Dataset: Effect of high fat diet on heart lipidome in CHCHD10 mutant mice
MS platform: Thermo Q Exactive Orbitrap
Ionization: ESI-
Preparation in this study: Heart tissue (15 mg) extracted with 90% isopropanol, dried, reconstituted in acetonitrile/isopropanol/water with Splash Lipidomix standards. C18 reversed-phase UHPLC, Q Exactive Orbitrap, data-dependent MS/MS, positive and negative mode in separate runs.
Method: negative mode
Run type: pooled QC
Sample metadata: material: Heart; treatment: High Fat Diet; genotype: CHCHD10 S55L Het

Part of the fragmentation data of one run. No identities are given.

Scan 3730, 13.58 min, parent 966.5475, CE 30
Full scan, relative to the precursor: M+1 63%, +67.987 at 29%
strong (>30%): 112.986
medium (5-30%): 875.946 508.269 213.253 120.063 157.149

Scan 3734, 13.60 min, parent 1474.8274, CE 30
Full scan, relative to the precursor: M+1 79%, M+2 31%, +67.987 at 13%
strong (>30%): 1151.599 707.772 854.137 332.719 306.172

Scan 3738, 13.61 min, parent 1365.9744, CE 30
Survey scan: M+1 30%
strong (>30%): 1103.821 986.664 533.913 354.964 202.113 83.915 51.057

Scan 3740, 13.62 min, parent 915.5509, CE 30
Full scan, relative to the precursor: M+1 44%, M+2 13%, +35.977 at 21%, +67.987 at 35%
strong (>30%): 61.988
medium (5-30%): 174.817 303.232 577.481 354.887 116.097 251.247 77.025 52.910 50.923

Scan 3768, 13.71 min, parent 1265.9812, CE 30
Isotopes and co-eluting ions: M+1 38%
strong (>30%): 222.115 685.755 147.914 506.987 473.439 540.178 368.386 397.085 56.923 67.928

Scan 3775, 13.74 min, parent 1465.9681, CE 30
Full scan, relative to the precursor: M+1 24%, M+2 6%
strong (>30%): 1150.465 1376.847 434.682 471.740 379.314 175.107 124.835 62.041

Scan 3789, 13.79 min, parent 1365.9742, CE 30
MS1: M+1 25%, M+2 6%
strong (>30%): 166.395 170.969 150.968 318.904 109.569 122.299 53.464

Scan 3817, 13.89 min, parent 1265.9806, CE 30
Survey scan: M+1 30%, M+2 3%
strong (>30%): 534.331 509.149 141.985 544.560 189.207

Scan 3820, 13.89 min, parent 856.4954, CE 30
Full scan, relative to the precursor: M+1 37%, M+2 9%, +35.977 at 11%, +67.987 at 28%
strong (>30%): 281.249 279.233
medium (5-30%): 771.510 554.692 61.988 69.934 156.092 97.959 280.236 131.838

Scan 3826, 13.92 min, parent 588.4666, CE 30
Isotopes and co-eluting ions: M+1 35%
strong (>30%): 588.467
weak (<5%): 496.048 77.029 431.710

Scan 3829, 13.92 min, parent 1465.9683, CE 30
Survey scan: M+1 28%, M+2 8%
strong (>30%): 507.873 408.224 219.084 152.102 57.069

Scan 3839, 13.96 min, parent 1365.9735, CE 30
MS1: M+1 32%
strong (>30%): 1122.332 631.830 1199.760 270.906 263.129 334.415 264.720 153.900 111.876

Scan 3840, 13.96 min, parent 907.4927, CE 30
strong (>30%): 281.249 279.233
medium (5-30%): 241.012 771.512 327.233 152.996 78.959 871.506
weak (<5%): 392.946 140.871 76.983

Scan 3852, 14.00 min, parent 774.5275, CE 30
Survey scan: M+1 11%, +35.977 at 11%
strong (>30%): 280.236 282.252 281.245 279.232 774.526
medium (5-30%): 283.255 599.809 210.783 164.923 65.913

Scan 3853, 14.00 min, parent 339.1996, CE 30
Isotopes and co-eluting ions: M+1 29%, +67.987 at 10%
strong (>30%): 339.200
medium (5-30%): 183.012
weak (<5%): 61.988 86.946 175.162 172.993 244.164

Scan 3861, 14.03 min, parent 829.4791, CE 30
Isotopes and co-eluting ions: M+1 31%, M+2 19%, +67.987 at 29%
strong (>30%): 279.233 281.249
medium (5-30%): 398.975 152.996 771.513 69.955 94.985

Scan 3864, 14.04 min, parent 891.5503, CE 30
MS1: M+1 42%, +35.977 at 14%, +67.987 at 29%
strong (>30%): 61.988
medium (5-30%): 279.232 281.249 874.947 679.906 255.234 656.264 107.101

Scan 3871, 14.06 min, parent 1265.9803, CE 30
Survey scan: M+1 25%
strong (>30%): 1259.742 897.752 678.900 305.915 119.852 308.713 70.904

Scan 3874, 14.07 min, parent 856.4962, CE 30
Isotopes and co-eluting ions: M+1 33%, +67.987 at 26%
strong (>30%): 281.248 279.233
medium (5-30%): 682.785 162.077 371.207 123.862 358.032 61.988 50.971

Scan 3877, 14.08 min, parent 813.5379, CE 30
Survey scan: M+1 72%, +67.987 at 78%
strong (>30%): 112.986
medium (5-30%): 752.509 356.106 279.232 494.886 433.773 365.056 521.247 276.175 91.076

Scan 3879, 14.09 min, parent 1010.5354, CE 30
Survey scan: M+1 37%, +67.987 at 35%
strong (>30%): 112.986
medium (5-30%): 160.831 180.975
weak (<5%): 185.845 96.969 59.023

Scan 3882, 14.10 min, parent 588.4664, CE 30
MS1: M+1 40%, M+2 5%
strong (>30%): 588.467
weak (<5%): 333.212 276.227 93.998 62.898

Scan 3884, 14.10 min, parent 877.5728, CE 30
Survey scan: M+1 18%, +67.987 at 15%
strong (>30%): 223.028 279.234 280.236 91.022 281.239 817.552 328.236
medium (5-30%): 165.040 329.239 767.322 150.954 753.499 565.143 631.870 410.804 393.451 191.057 239.058

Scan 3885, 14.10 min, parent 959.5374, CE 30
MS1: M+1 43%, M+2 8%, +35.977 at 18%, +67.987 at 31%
strong (>30%): 61.988 129.976
medium (5-30%): 541.538 128.960 308.340 268.715 403.997 261.859 194.030 128.879 78.970

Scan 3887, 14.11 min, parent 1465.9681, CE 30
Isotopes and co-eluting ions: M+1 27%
strong (>30%): 1230.813 623.686 698.053 90.870 663.824 410.227 105.887 82.871

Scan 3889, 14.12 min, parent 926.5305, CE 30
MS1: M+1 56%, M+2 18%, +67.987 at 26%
strong (>30%): 96.970 78.959 96.960
medium (5-30%): 606.525 596.064 309.758 756.925 51.969 611.443 441.513 139.136 98.933 59.062

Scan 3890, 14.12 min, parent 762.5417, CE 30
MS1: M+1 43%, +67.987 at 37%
strong (>30%): 61.988
medium (5-30%): 649.117 199.837 475.250 104.139 316.373 55.992

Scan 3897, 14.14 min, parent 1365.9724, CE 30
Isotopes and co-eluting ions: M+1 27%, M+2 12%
strong (>30%): 1092.985 384.250 324.289 62.885

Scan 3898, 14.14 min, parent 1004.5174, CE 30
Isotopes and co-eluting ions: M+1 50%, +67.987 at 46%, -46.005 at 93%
strong (>30%): 174.956 146.961
medium (5-30%): 502.362 330.920 153.162 776.115 72.019 149.876 80.046

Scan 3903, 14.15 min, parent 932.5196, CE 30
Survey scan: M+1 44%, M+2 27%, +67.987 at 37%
strong (>30%): 102.957
medium (5-30%): 220.965 313.266 98.121 218.956

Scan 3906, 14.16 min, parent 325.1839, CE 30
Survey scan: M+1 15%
strong (>30%): 325.184
medium (5-30%): 183.012
weak (<5%): 95.958 146.937 255.883 69.923 60.903 51.042

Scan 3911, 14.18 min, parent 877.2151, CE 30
strong (>30%): 280.237 279.233 327.233 328.237 816.547 284.247 281.240
medium (5-30%): 329.240 283.243 223.029 168.044 78.959 224.069 817.542 91.022 59.013 505.311 165.041

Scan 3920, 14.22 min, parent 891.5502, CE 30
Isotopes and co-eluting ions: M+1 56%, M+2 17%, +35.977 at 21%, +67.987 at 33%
strong (>30%): 61.988

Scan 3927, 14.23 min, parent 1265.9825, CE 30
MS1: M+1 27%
strong (>30%): 433.441 380.021 88.998 150.026 872.439 164.157

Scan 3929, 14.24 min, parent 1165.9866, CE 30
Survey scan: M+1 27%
strong (>30%): 599.559 657.516 456.000 430.498 438.213 776.244 240.028 93.125 178.795 51.976

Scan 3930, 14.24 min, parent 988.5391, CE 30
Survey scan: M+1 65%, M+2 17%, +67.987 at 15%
strong (>30%): 115.921 130.984 158.978
medium (5-30%): 604.218 944.014 869.947 277.094 416.073 615.944 124.036

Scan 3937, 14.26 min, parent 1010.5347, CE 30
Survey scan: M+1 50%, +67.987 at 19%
strong (>30%): 112.986
weak (<5%): 893.135 632.102 201.900 148.009

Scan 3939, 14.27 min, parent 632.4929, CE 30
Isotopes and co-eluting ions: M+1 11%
strong (>30%): 632.491 364.252
medium (5-30%): 406.260 364.211 232.253 440.739 561.364

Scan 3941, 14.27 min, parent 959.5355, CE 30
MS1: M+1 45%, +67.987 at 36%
strong (>30%): 61.988 129.976
medium (5-30%): 128.960 454.254 496.053 327.232 355.963 468.832 687.213 170.208
weak (<5%): 105.951

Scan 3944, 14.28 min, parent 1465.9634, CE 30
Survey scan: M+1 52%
strong (>30%): 91.810 91.805 252.306 761.783 96.181 118.714 199.532 198.335 163.626 70.230 63.711 74.498

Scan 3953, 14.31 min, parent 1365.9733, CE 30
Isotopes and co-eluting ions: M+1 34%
strong (>30%): 114.726 747.668 161.569 63.938 167.292 89.023 212.667 58.419 66.394

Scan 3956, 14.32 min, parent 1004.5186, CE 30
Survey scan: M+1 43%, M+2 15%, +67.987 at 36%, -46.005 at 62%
strong (>30%): 174.956 146.961
medium (5-30%): 163.910 533.223 260.805 130.900 137.165 69.967

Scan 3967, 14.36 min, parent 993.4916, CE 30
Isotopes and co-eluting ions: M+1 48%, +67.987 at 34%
strong (>30%): 857.518 255.233 303.232
medium (5-30%): 717.927 241.011 362.447 490.173 117.880 398.908 108.889 57.957

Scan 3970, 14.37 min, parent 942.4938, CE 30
strong (>30%): 112.986
medium (5-30%): 303.234 255.233 241.012
weak (<5%): 857.516 78.959 152.996

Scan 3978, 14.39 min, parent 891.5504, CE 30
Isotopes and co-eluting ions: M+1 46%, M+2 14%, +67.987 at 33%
strong (>30%): 61.988
weak (<5%): 381.349 372.450 261.117 783.532 503.839 63.981

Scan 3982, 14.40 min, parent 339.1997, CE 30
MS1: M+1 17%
strong (>30%): 339.200
weak (<5%): 183.013 301.146 303.158 196.084 251.209 59.919

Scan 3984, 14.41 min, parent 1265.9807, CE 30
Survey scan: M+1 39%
strong (>30%): 1083.273 742.125 243.137 312.026 99.078

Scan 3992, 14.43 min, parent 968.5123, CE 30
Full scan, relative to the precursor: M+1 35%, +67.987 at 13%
strong (>30%): 281.249 241.012
medium (5-30%): 259.981 303.233 78.959 120.123 102.050

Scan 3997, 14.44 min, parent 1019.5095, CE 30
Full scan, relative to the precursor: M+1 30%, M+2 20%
strong (>30%): 281.249 241.013
medium (5-30%): 905.449 303.233 1009.319 738.957 871.655 630.546 51.024 78.904

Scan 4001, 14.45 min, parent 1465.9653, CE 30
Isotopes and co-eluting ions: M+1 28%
strong (>30%): 1277.029 1375.225 276.733 374.813 124.122 158.865 68.068

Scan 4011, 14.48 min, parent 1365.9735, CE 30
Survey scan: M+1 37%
strong (>30%): 565.898 200.864 68.910 122.165 132.837 119.844 119.836

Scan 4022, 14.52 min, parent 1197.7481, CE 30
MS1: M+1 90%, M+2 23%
strong (>30%): 87.009 1174.711 478.927 585.445 689.234 68.989 66.999 60.015

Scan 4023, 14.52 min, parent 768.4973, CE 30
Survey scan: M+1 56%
strong (>30%): 459.272 327.232 705.184 420.059 399.195 504.860 111.886 478.667 52.961

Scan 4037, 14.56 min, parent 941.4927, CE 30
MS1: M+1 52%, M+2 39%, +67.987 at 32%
strong (>30%): 281.249 303.233 241.012 883.534 431.705 50.040

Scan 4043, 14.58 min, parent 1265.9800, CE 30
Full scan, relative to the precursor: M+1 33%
strong (>30%): 864.624 252.138 75.964 825.724 568.146 65.029

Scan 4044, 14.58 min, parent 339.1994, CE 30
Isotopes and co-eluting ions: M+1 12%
strong (>30%): 339.200
weak (<5%): 183.012 290.922 280.046 157.805 98.043

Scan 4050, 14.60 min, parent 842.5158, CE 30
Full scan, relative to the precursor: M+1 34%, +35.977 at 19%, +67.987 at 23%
strong (>30%): 112.986
medium (5-30%): 147.296 122.551 78.417 53.897 51.819 142.615 61.988 56.780 50.542 54.627

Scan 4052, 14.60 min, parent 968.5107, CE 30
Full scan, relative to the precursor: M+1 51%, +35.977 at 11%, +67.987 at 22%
strong (>30%): 281.249 303.233 883.536
medium (5-30%): 78.959 241.013 152.997 162.866 65.072

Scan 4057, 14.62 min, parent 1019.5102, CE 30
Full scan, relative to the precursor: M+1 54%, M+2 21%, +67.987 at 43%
strong (>30%): 883.535 241.012 281.248 826.489 303.232 445.963 512.451 133.845 629.125 107.931 117.045

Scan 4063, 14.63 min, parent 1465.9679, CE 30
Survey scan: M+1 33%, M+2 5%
strong (>30%): 659.694 728.225 219.786 170.074 53.904 406.228
